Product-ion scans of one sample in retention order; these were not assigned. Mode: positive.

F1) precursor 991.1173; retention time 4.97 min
981.5925 [9]
965.6038 [11]
516.3089 [14]
502.3087 [9]
501.3021 [20]
501.2342 [12]
500.2997 [32]
498.2738 [8]
494.2886 [23]
492.2740 [9]
483.2979 [30]
482.2936 [98]
467.3112 [16]
467.2744 [10]
466.3184 [37]
466.2668 [10]
465.2808 [32]
464.2864 [100]
462.2696 [12]
448.2925 [13]
430.2854 [19]
116.0474 [7]

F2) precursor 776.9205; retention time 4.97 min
602.2773 [8]
601.2546 [17]
520.3086 [7]
518.2029 [9]
483.2891 [9]
482.3019 [28]
482.2764 [21]
480.2700 [12]
479.1574 [11]
466.2894 [11]
465.2888 [30]
464.2762 [100]
372.2692 [6]
339.2699 [7]
337.2591 [6]
304.1345 [20]
303.1321 [80]
301.1494 [25]
301.1108 [24]
300.1468 [24]
299.1365 [95]
126.0196 [10]

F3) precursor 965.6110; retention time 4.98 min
501.3063 [4]
500.3032 [9]
483.3027 [6]
482.2999 [25]
480.2786 [6]
475.1703 [16]
468.3241 [6]
467.3163 [28]
467.2035 [12]
466.3157 [100]
466.2478 [8]
466.1954 [34]
465.2819 [25]
464.2838 [85]
449.3100 [17]
448.3055 [50]
431.2988 [34]
430.2954 [91]
413.2923 [23]
412.2880 [72]
337.2536 [7]
299.1370 [6]

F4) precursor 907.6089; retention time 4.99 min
907.6055 [9]
611.3912 [5]
482.2897 [8]
466.2805 [5]
465.2850 [23]
464.2813 [87]
409.3104 [8]
408.3114 [85]
408.2548 [5]
391.3009 [10]
390.2961 [45]
390.2587 [5]
373.2888 [25]
372.2896 [100]
355.2825 [22]
354.2787 [77]
342.2098 [5]
338.2552 [6]
337.2516 [17]
319.1990 [5]
227.1592 [4]
130.0566 [5]

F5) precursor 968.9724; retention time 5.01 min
939.3488 [6]
938.3339 [18]
937.3375 [31]
762.3145 [4]
761.2937 [12]
516.2912 [6]
502.3170 [11]
501.3119 [8]
500.3031 [34]
484.2990 [10]
483.2929 [26]
482.2914 [84]
477.1801 [6]
476.1731 [20]
475.1714 [75]
467.2918 [4]
467.2011 [7]
466.2903 [14]
466.1970 [31]
465.2859 [46]
464.2821 [100]
299.1409 [8]

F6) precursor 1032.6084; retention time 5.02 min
556.3317 [4]
538.2832 [4]
516.2911 [4]
501.2945 [5]
500.2993 [15]
499.3020 [4]
498.2919 [12]
486.2478 [3]
484.2967 [6]
483.2953 [13]
482.2938 [49]
482.2489 [6]
481.2833 [5]
480.2811 [18]
466.2843 [10]
465.2789 [18]
464.2831 [100]
464.2143 [5]
463.2629 [4]
462.2651 [16]
453.3548 [4]
417.3363 [8]

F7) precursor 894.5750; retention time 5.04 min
500.3527 [3]
500.3077 [4]
484.2965 [3]
483.3021 [6]
482.2936 [24]
466.2827 [8]
465.2886 [26]
464.2821 [100]
464.1697 [2]
341.2470 [2]

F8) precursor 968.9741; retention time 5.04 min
938.3343 [11]
937.3538 [21]
761.2997 [19]
516.2969 [10]
502.2995 [9]
501.3005 [24]
500.2994 [34]
483.2993 [29]
482.2914 [61]
480.2689 [7]
477.1700 [9]
476.1725 [23]
475.1674 [61]
475.1213 [9]
467.2089 [7]
465.2847 [39]
464.2835 [100]
449.3177 [9]
448.3120 [7]
399.3265 [8]
341.2411 [6]
208.0572 [6]

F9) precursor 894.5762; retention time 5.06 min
876.5875 [3]
502.3644 [3]
483.2947 [8]
482.2904 [15]
479.2192 [2]
476.1881 [4]
475.1735 [22]
466.2745 [5]
466.2328 [2]
465.2850 [38]
464.2819 [100]
462.2596 [4]
432.1894 [3]
431.1832 [6]
429.2853 [3]
377.2510 [3]
342.1790 [3]
341.2466 [4]
339.2613 [5]
300.1448 [6]
299.1381 [23]
288.1303 [3]

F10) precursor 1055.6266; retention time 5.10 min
578.3158 [5]
558.3311 [15]
557.3297 [36]
556.3310 [100]
554.3256 [7]
540.3316 [12]
539.3231 [28]
538.3184 [63]
522.3278 [13]
521.3142 [17]
520.3112 [55]
503.2988 [14]
502.2950 [41]
499.2904 [5]
498.3011 [7]
483.2903 [8]
482.2981 [8]
480.2826 [9]
465.2999 [5]
464.2928 [13]
462.2671 [11]
204.0830 [6]

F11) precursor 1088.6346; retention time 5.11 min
594.2697 [4]
578.3334 [3]
559.3445 [3]
558.3204 [11]
557.3350 [35]
556.3322 [100]
554.3142 [3]
540.3264 [8]
539.3283 [19]
538.3201 [67]
522.3150 [6]
521.3073 [10]
520.3041 [26]
505.3181 [4]
504.2981 [3]
503.3011 [13]
502.2999 [26]
498.2881 [5]
482.2947 [3]
479.2715 [3]
464.2850 [6]
377.2855 [4]

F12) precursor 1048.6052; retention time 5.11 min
968.6436 [13]
557.3334 [15]
556.3369 [30]
538.3169 [28]
520.3113 [23]
517.3044 [34]
516.2954 [48]
516.2272 [22]
502.2945 [45]
500.3098 [23]
499.2945 [32]
498.2904 [100]
497.3115 [25]
497.2804 [21]
482.2867 [22]
481.2801 [36]
480.2778 [90]
479.2803 [32]
464.2809 [26]
463.2651 [13]
462.2643 [66]
417.3362 [23]

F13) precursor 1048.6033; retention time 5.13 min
968.6534 [10]
556.3455 [14]
540.3325 [14]
538.3295 [23]
533.3109 [11]
518.3035 [11]
517.3014 [10]
516.3043 [77]
516.2567 [17]
502.3562 [50]
502.2932 [19]
499.2835 [20]
498.2892 [95]
497.2923 [24]
482.2888 [23]
481.2786 [10]
480.2789 [100]
479.2855 [15]
464.2779 [21]
463.2720 [11]
462.2689 [41]
417.3379 [19]

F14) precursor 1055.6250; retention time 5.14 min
558.3517 [28]
557.3405 [26]
556.3310 [88]
540.3389 [25]
539.3744 [22]
538.3677 [39]
538.3279 [65]
523.3284 [20]
522.3242 [39]
520.3096 [42]
516.2994 [32]
504.3164 [26]
503.3581 [31]
502.3525 [100]
502.2992 [49]
498.2878 [31]
482.2832 [18]
481.2782 [21]
480.2801 [33]
464.2882 [21]
463.2636 [15]
462.2662 [50]

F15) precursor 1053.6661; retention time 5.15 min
557.3380 [23]
556.3321 [62]
538.3662 [36]
538.3150 [43]
522.3182 [25]
521.3091 [12]
520.3182 [24]
517.3152 [11]
516.3043 [43]
504.3177 [17]
503.3578 [28]
503.3019 [22]
502.3528 [100]
502.3014 [40]
499.2883 [13]
498.2916 [36]
484.3381 [16]
481.2750 [15]
480.2770 [41]
464.2897 [22]
463.2687 [13]
462.2653 [66]

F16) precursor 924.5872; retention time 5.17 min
922.0110 [10]
518.3093 [3]
517.2998 [7]
516.3027 [12]
500.2918 [3]
499.2929 [14]
498.2922 [46]
482.2830 [8]
481.2792 [27]
480.2788 [82]
465.2820 [4]
464.2736 [16]
464.2225 [3]
463.2693 [33]
462.2692 [100]
401.3068 [5]
399.3268 [4]
391.2891 [4]
373.2750 [8]
355.2662 [8]
338.2562 [4]
337.2531 [16]

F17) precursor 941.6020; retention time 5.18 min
533.3117 [11]
530.2487 [10]
516.3034 [10]
515.3041 [11]
499.3031 [11]
498.2974 [38]
497.2947 [100]
481.2831 [8]
480.2874 [20]
479.2829 [57]
476.1729 [9]
462.2802 [9]
418.3444 [18]
417.3355 [73]
416.3278 [8]
401.2099 [8]
400.3316 [12]
399.3231 [54]
391.2827 [8]
382.3137 [8]
381.3212 [17]
299.1416 [8]

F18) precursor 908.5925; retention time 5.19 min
500.3001 [5]
484.2866 [6]
483.2938 [4]
482.2901 [22]
480.2286 [5]
466.2836 [11]
465.2782 [23]
464.2812 [100]
464.2222 [7]
462.2624 [8]
443.3034 [4]
379.2990 [6]
373.2773 [6]
357.2547 [5]
356.2570 [7]
339.2661 [8]
332.1951 [4]
282.2322 [4]
208.0603 [5]
168.0652 [4]
149.1327 [4]
126.0229 [8]

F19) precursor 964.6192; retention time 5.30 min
762.3723 [7]
518.3022 [6]
517.3279 [7]
516.2964 [23]
502.2805 [7]
500.2891 [13]
499.2981 [20]
498.2849 [54]
482.2719 [20]
481.2781 [30]
481.2238 [7]
480.2799 [100]
480.2030 [7]
465.2887 [10]
464.2842 [13]
463.2726 [30]
462.2651 [90]
449.3374 [6]
413.2972 [13]
395.2929 [8]
355.2621 [9]
337.2555 [7]

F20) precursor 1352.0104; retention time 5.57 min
1241.3560 [4]
1196.3065 [5]
902.6844 [19]
901.6772 [14]
884.6660 [8]
883.6740 [6]
883.6210 [7]
865.6837 [4]
533.3223 [4]
452.3364 [4]
451.3392 [10]
434.3345 [12]
433.3352 [58]
433.2112 [4]
417.3288 [12]
416.3255 [32]
415.3197 [100]
399.3170 [4]
398.3083 [13]
397.3119 [29]
379.3027 [7]
239.1735 [4]

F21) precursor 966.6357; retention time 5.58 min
516.3038 [36]
500.3027 [12]
499.2931 [24]
498.2903 [60]
482.2772 [14]
481.2812 [39]
480.2762 [100]
480.2227 [12]
465.2911 [8]
464.2774 [15]
463.2718 [24]
462.2701 [71]
431.3167 [12]
416.3268 [8]
415.3195 [19]
401.3529 [7]
398.3147 [13]
397.3094 [18]
383.3303 [11]
339.2485 [9]
337.2469 [19]
86.0956 [7]

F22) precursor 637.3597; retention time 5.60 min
635.3643 [9]
475.1739 [11]
463.2598 [9]
462.2737 [14]
462.2325 [7]
460.3519 [7]
459.3364 [9]
458.3163 [8]
407.3140 [8]
340.2177 [7]
301.1478 [8]
300.1393 [21]
299.1382 [100]
278.2204 [7]
269.1292 [9]
217.2073 [8]
205.1239 [7]
191.1079 [22]
187.1443 [13]
165.0972 [9]
165.0757 [10]
151.0762 [43]

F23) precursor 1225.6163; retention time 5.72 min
763.3037 [5]
762.3030 [16]
761.3015 [41]
586.2723 [4]
585.2650 [7]
506.3215 [3]
477.1727 [5]
476.1746 [31]
475.1700 [100]
475.0901 [4]
463.1745 [3]
300.1398 [3]
299.1405 [31]

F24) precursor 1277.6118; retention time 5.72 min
763.3099 [5]
762.3087 [26]
761.3029 [60]
586.2767 [5]
585.2789 [7]
477.1650 [4]
476.1772 [34]
475.1725 [100]
463.1746 [5]
300.1442 [4]
299.1383 [22]

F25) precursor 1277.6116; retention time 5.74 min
762.3081 [29]
761.3046 [53]
759.2791 [4]
586.2752 [4]
585.2764 [11]
564.3275 [5]
540.3281 [4]
524.3490 [4]
517.3108 [4]
516.3016 [6]
477.1760 [7]
476.1722 [23]
476.1097 [4]
475.1745 [100]
475.1252 [8]
474.9478 [5]
464.1823 [7]
463.1680 [8]
299.1409 [39]

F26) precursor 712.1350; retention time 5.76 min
528.2094 [11]
443.2711 [10]
442.2635 [38]
399.1887 [11]
330.1806 [9]
329.1815 [85]
260.1379 [16]
253.1354 [10]
252.1331 [12]
235.1242 [9]
227.1747 [9]
217.0965 [10]
216.0988 [100]
216.0659 [13]
199.1813 [25]
199.1084 [18]
199.0708 [13]
188.1055 [9]
181.0609 [14]
160.1004 [15]
159.0921 [33]
105.0644 [10]

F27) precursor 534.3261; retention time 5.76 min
478.3331 [3]
464.2942 [4]
463.2857 [18]
462.2743 [8]
401.3435 [9]
384.3321 [5]
383.3331 [9]
365.3281 [3]
337.2495 [6]
213.1700 [4]
211.1541 [6]
185.0758 [5]
184.0738 [100]
171.1188 [4]
159.1184 [5]
151.0704 [4]
135.1163 [3]
126.0227 [3]
124.9981 [9]
109.1020 [5]
104.1064 [14]
86.0972 [4]

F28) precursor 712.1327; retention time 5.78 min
528.2317 [11]
443.2805 [10]
442.2653 [59]
399.1768 [12]
397.2403 [8]
381.2304 [9]
330.1802 [14]
329.1819 [100]
272.1753 [8]
253.1311 [15]
228.1841 [11]
227.1708 [15]
217.1000 [19]
216.0985 [91]
199.1803 [14]
199.1103 [9]
187.1396 [12]
187.0950 [10]
185.1294 [17]
171.0791 [8]
159.0938 [64]
130.0623 [16]

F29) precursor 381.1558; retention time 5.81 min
365.3272 [10]
364.1705 [5]
300.1441 [27]
299.1380 [100]
287.1324 [13]
286.1302 [16]
285.1165 [15]
272.1424 [7]
271.1387 [8]
271.1009 [14]
269.1295 [7]
253.1322 [9]
242.1417 [9]
228.1230 [6]
227.1156 [12]
225.1025 [11]
208.1379 [8]
163.1164 [5]
159.1174 [6]
136.0745 [12]
85.0299 [10]
84.0416 [6]

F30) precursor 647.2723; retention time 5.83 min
647.2797 [19]
573.2758 [9]
555.2903 [10]
554.2495 [8]
455.2259 [7]
443.1834 [19]
441.1751 [12]
365.1411 [7]
304.1142 [8]
301.1194 [15]
300.1434 [33]
299.1409 [100]
299.1020 [13]
287.1372 [7]
286.1342 [14]
285.1186 [11]
255.1260 [10]
205.1206 [9]
205.0978 [18]
190.0882 [14]
172.0771 [8]
148.0772 [8]

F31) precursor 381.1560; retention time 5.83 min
300.1450 [51]
299.1382 [100]
287.1349 [12]
286.1326 [43]
285.1184 [24]
272.1139 [7]
271.1430 [11]
271.1043 [17]
269.1027 [15]
258.1361 [8]
229.1262 [7]
227.1173 [24]
226.1123 [7]
225.1020 [11]
224.1117 [16]
214.1129 [6]
213.0975 [9]
211.1467 [6]
211.0788 [10]
159.0314 [7]
101.0189 [6]
93.0709 [7]

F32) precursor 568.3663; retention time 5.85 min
369.3263 [4]
297.2581 [5]
283.2399 [5]
241.1916 [4]
219.1734 [4]
215.1790 [5]
205.1629 [4]
189.1673 [4]
184.0709 [4]
175.1491 [7]
169.0746 [5]
168.0745 [4]
167.0707 [100]
165.0903 [14]
164.0383 [6]
149.1331 [4]
145.1012 [5]
141.0153 [5]
140.0698 [4]
135.1178 [5]
130.0500 [14]
122.0294 [6]

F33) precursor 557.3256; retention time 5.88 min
557.3310 [38]
555.2639 [15]
554.2481 [33]
519.2156 [9]
336.2212 [13]
335.2200 [23]
255.2163 [8]
233.1936 [13]
215.1638 [12]
191.1904 [9]
185.0767 [8]
184.0737 [100]
175.1536 [9]
163.1467 [9]
148.0032 [13]
144.1006 [9]
135.1149 [21]
133.0967 [12]
130.0855 [8]
121.0993 [11]
86.0982 [10]
85.0275 [26]

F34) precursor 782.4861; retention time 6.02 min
370.2794 [4]
369.2823 [25]
369.2271 [3]
368.2796 [100]
366.2640 [3]
309.2080 [2]
207.1845 [3]
184.0753 [15]
109.1005 [3]

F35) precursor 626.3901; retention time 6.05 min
624.0391 [31]
623.0334 [100]
559.0464 [10]
542.0146 [14]
541.0060 [18]
478.9897 [7]
417.3332 [9]
415.9846 [6]
398.3209 [13]
397.3068 [39]
379.3101 [9]
331.9702 [7]
287.1954 [7]
247.1695 [7]
209.1513 [7]
203.1755 [8]
203.1046 [8]
192.1133 [7]
189.1646 [10]
161.1305 [7]
151.0733 [12]
149.0634 [7]

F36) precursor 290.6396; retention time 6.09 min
277.1104 [5]
263.0935 [5]
258.0431 [6]
240.1016 [24]
228.9780 [11]
216.9780 [18]
210.9743 [5]
201.0448 [7]
198.9699 [11]
192.9568 [5]
190.9652 [7]
189.0527 [7]
184.0736 [100]
183.0339 [7]
181.0251 [11]
180.9552 [8]
166.0643 [13]
163.0130 [5]
154.9428 [6]
125.0003 [32]
112.9924 [5]
104.1055 [26]

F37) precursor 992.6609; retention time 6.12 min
544.3331 [7]
543.3332 [7]
542.3229 [21]
542.2661 [7]
541.3069 [5]
540.3086 [9]
520.3434 [4]
519.3347 [19]
518.3263 [53]
500.3139 [5]
498.2980 [3]
497.2240 [4]
481.2311 [2]
359.2585 [3]
312.1592 [2]
306.2325 [3]
258.1029 [3]
185.0825 [5]
184.0741 [100]
104.1070 [6]

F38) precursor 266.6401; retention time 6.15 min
258.0421 [7]
240.0988 [33]
228.9778 [9]
216.9782 [23]
198.9656 [34]
190.9684 [7]
185.0759 [10]
184.0733 [100]
181.0283 [17]
180.9564 [25]
172.9558 [11]
166.0608 [11]
162.9467 [27]
154.9438 [14]
136.9350 [17]
131.0023 [9]
125.0002 [64]
118.9191 [12]
112.9961 [11]
104.1089 [19]
98.9836 [15]
86.0968 [22]

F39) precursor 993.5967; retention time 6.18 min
544.3312 [10]
543.3267 [48]
542.3260 [100]
540.3104 [5]
525.2826 [2]
524.3254 [3]
519.3245 [5]
518.3234 [10]
495.3260 [5]
494.3239 [10]
480.2950 [2]
462.2706 [3]
452.2757 [3]
362.2730 [2]
185.0719 [4]
184.0750 [29]
105.1101 [3]
104.1066 [26]

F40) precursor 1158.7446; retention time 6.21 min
582.3062 [3]
573.2560 [3]
544.3287 [9]
543.3145 [9]
542.3290 [13]
542.2827 [5]
540.3065 [11]
522.2880 [3]
520.3308 [6]
519.3281 [20]
518.3243 [100]
518.2518 [6]
514.2851 [3]
499.2970 [3]
494.3299 [3]
462.2580 [3]
442.3315 [3]
417.3307 [3]
399.3217 [6]
361.2703 [3]
184.0699 [7]
104.1070 [9]

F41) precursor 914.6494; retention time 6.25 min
496.3319 [4]
495.3281 [23]
494.3248 [100]
476.3163 [3]
184.0738 [10]
104.1069 [6]

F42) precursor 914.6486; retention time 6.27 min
496.3276 [4]
495.3283 [26]
494.3241 [100]
476.3111 [4]
184.0746 [14]
104.1067 [8]

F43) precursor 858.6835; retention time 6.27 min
517.3193 [5]
494.3195 [8]
440.3336 [9]
439.3510 [13]
438.3537 [28]
438.3266 [8]
437.1886 [10]
422.3364 [9]
421.3398 [10]
404.3218 [7]
403.3220 [25]
387.3075 [6]
386.3081 [25]
385.3119 [100]
385.2493 [7]
368.3011 [18]
367.2998 [56]
349.2853 [9]
337.2699 [15]
337.2462 [8]
250.0831 [5]
184.0707 [10]

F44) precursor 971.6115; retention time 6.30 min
526.2930 [3]
518.3159 [3]
516.3078 [3]
496.3290 [3]
495.3291 [42]
494.3262 [100]
494.2252 [3]
479.2861 [3]
478.2911 [8]
477.3154 [2]
476.3088 [3]
460.2927 [3]
460.2722 [3]
417.2438 [2]
385.2766 [3]
362.2877 [2]
361.2769 [3]
338.2734 [9]
337.2748 [28]
184.0730 [21]
104.1062 [9]

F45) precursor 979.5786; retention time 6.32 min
545.3427 [3]
544.3358 [8]
528.2956 [3]
527.3034 [11]
526.2924 [38]
502.2951 [10]
478.2909 [6]
387.2791 [6]
386.2788 [31]
385.2734 [100]
362.2774 [7]
361.2740 [26]
338.2758 [7]
337.2751 [13]
203.1769 [2]
198.0562 [3]
184.0748 [6]

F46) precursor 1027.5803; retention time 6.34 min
528.3054 [3]
527.2966 [15]
526.2936 [38]
523.3472 [4]
522.3503 [14]
521.3475 [24]
520.3438 [20]
508.2909 [3]
503.2995 [10]
502.2943 [27]
387.2770 [3]
386.2790 [33]
385.2754 [100]
362.2782 [18]
361.2756 [62]
216.0642 [3]
185.0773 [6]
184.0737 [29]

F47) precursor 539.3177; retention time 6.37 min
483.2511 [34]
359.2611 [5]
337.2756 [26]
241.1083 [2]
240.1016 [9]
184.0728 [100]
181.0278 [3]
146.9829 [42]
105.1088 [2]
104.1090 [13]
86.0988 [4]

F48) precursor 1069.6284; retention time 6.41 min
1065.6772 [3]
570.3488 [3]
569.3472 [16]
568.3433 [53]
546.3477 [7]
545.3464 [33]
544.3435 [100]
522.3478 [2]
521.3481 [5]
520.3414 [3]
185.0781 [5]
184.0737 [85]

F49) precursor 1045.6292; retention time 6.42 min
569.3478 [8]
568.3415 [23]
546.3498 [6]
545.3452 [30]
544.3416 [97]
526.2971 [2]
522.3449 [5]
521.3453 [23]
520.3406 [73]
185.0759 [7]
184.0738 [100]

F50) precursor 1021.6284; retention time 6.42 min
570.3476 [9]
569.3458 [29]
568.3459 [29]
545.3447 [8]
544.3395 [23]
526.3052 [2]
522.3475 [3]
521.3431 [19]
520.3412 [75]
185.0768 [12]
184.0740 [100]

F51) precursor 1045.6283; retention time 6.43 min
1042.6843 [4]
1041.6851 [12]
1040.6830 [3]
568.3452 [4]
545.3454 [5]
544.3436 [18]
542.3260 [3]
523.3514 [5]
522.3482 [20]
521.3458 [53]
520.3418 [100]
503.3384 [2]
185.0771 [3]
184.0741 [30]
104.1075 [6]

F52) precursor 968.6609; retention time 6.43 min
522.3443 [6]
521.3456 [30]
520.3414 [100]
520.2529 [3]
184.0731 [20]
104.1064 [5]

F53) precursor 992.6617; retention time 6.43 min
546.3515 [11]
545.3485 [24]
544.3417 [100]
544.2633 [5]
543.3349 [12]
542.3222 [27]
542.2487 [5]
524.3501 [3]
521.3528 [10]
520.3360 [35]
518.4305 [3]
518.3267 [3]
502.3245 [6]
483.2379 [3]
258.0811 [3]
185.0804 [3]
184.0737 [92]
104.1050 [7]
86.0963 [6]

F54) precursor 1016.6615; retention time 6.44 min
1014.6350 [3]
1013.6554 [3]
570.3502 [7]
569.3444 [16]
569.2474 [3]
568.3431 [53]
544.3460 [4]
542.3293 [2]
521.3439 [28]
520.3434 [100]
510.3333 [3]
509.3377 [4]
508.3459 [12]
502.3099 [7]
500.2981 [3]
496.3245 [5]
495.3303 [4]
495.2903 [3]
494.3272 [14]
480.2760 [3]
184.0747 [40]
104.1073 [14]

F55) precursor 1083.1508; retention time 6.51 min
576.3053 [12]
573.3669 [8]
572.3773 [11]
570.3514 [49]
569.3594 [24]
568.3420 [90]
555.3362 [17]
554.3267 [42]
545.3365 [16]
544.3406 [78]
543.3240 [9]
542.3198 [21]
531.3273 [12]
530.3245 [37]
521.3420 [20]
520.3420 [100]
504.3017 [9]
503.3078 [9]
431.3615 [11]
212.1064 [9]
184.0740 [10]
104.1075 [16]

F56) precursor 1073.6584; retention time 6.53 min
572.3672 [6]
571.3615 [10]
570.3566 [58]
569.3401 [12]
568.3418 [36]
566.3306 [3]
548.3745 [3]
547.3492 [2]
546.3500 [3]
545.3420 [13]
544.3422 [48]
542.3289 [4]
522.3420 [3]
521.3444 [28]
520.3396 [100]
508.3401 [9]
185.0763 [5]
184.0727 [74]
104.1081 [9]

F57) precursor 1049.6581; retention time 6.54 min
570.3596 [9]
568.3619 [2]
546.3562 [4]
545.3445 [15]
544.3434 [65]
544.2524 [3]
543.3429 [3]
542.3214 [6]
530.3218 [4]
526.3160 [3]
523.3612 [2]
521.3470 [37]
520.3423 [100]
509.3467 [10]
508.3414 [26]
502.3341 [2]
496.3417 [3]
363.3037 [3]
185.0760 [7]
184.0738 [48]
105.1109 [2]
104.1064 [10]

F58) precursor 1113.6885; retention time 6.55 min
1113.6823 [22]
1111.6754 [14]
593.3532 [7]
590.3372 [6]
572.3632 [8]
571.3622 [16]
570.3565 [45]
569.3519 [14]
568.3384 [58]
547.3531 [5]
545.3423 [28]
544.3420 [100]
542.3267 [15]
528.3024 [6]
521.3389 [9]
520.3401 [28]
508.3252 [7]
498.2758 [11]
385.2700 [9]
185.0783 [5]
184.0728 [70]
104.1065 [27]

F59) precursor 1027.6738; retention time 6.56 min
542.3347 [4]
522.3445 [5]
521.3455 [37]
520.3428 [100]
520.2817 [7]
519.3234 [6]
516.3154 [6]
510.3484 [6]
509.3471 [8]
508.3430 [28]
508.2583 [4]
499.3173 [4]
498.2903 [12]
497.3583 [11]
496.3396 [31]
480.2741 [9]
464.2746 [4]
463.2657 [4]
462.2610 [7]
337.2755 [6]
184.0728 [42]
104.1037 [7]

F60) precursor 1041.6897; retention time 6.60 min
1041.6903 [43]
1039.6779 [3]
548.3652 [6]
547.3587 [25]
546.3569 [85]
544.3430 [5]
521.3428 [2]
520.3414 [5]
498.3445 [4]
497.3450 [24]
496.3408 [87]
185.0764 [6]
184.0735 [100]

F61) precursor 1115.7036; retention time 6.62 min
1115.7064 [32]
1113.6947 [10]
649.4567 [4]
592.3342 [3]
572.3829 [5]
571.3592 [30]
570.3573 [78]
569.3441 [13]
568.3410 [26]
552.3405 [4]
548.3705 [11]
547.3597 [38]
546.3572 [100]
546.2761 [4]
545.3431 [4]
544.3389 [14]
528.3453 [3]
520.3412 [5]
496.3334 [4]
185.0765 [5]
184.0734 [87]
104.1076 [15]

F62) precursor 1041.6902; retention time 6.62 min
1041.6857 [15]
1039.6842 [13]
568.3608 [4]
560.3781 [3]
547.3640 [19]
546.3575 [50]
544.3470 [8]
543.3250 [4]
542.3163 [10]
522.3480 [3]
521.3491 [12]
520.3442 [61]
518.3287 [4]
508.3394 [6]
497.3467 [7]
496.3428 [33]
495.3318 [4]
454.2897 [4]
198.0903 [6]
185.0794 [4]
184.0727 [100]
104.1058 [6]

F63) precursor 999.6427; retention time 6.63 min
569.3405 [6]
548.3660 [16]
547.3542 [30]
546.3573 [100]
546.2817 [6]
545.3488 [6]
544.3459 [22]
528.3289 [5]
528.3004 [5]
522.3452 [7]
521.3439 [32]
520.3406 [73]
496.3465 [12]
480.3148 [8]
339.2914 [7]
339.2528 [6]
337.2712 [5]
229.0439 [5]
201.1194 [5]
185.0741 [11]
184.0735 [83]
104.1054 [7]

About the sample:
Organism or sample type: Mus musculus
Instrument: maXis
Preparation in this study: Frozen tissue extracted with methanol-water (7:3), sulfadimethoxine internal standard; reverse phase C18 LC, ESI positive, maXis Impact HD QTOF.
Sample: health: healthy; treatment: gavage of phenylalanocholic, leucocholic and tyrosocholic acid mix; extract: methanol-water (7:3); background: antibiotic treated (ampicillin, vancomycin, neomycin, metronidazole); material: gall bladder; method: C18 reverse phase, ESI positive, maXis Impact HD
Project: Antibiotic Mice All Tissue
